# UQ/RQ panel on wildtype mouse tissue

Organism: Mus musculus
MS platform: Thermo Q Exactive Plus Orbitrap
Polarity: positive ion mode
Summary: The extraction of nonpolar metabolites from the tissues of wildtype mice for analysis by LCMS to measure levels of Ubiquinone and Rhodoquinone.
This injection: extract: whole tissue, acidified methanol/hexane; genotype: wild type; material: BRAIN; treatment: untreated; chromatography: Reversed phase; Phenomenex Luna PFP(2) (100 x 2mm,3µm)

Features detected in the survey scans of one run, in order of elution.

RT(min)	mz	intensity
8.57	889.532	3.1e4
8.57	950.536	2.6e4
8.57	937.732	2.5e4
8.58	820.452	2.7e4
8.59	610.633	3.8e4
8.61	610.617	3.6e4
8.61	780.591	2.4e4
8.62	797.550	3.9e4
8.62	935.731	2.5e4
8.62	802.481	4.9e4
8.62	879.611	2.9e4
8.62	923.594	2.7e4
8.63	736.558	5.0e4
8.64	935.724	3.0e4
8.64	891.694	3.0e4
8.64	820.450	2.7e4
8.64	846.510	2.6e4
8.64	792.547	2.5e4
8.64	923.623	2.5e4
8.67	610.633	3.8e4
8.67	790.513	3.2e4
8.68	610.618	3.4e4
8.68	833.573	2.7e4
8.70	603.530	3.5e4
8.70	923.597	3.0e4
8.70	935.728	2.9e4
8.70	908.682	2.6e4
8.70	889.529	2.5e4
8.70	835.592	3.3e4
8.70	820.448	2.8e4
8.71	846.519	2.4e4
8.72	821.443	2.5e4
8.72	702.543	2.4e4
8.73	679.480	2.5e4
8.76	869.717	2.8e4
8.77	797.552	3.9e4
8.77	867.698	2.6e4
8.77	807.580	2.9e4
8.77	748.536	2.6e4
8.78	897.745	2.9e4
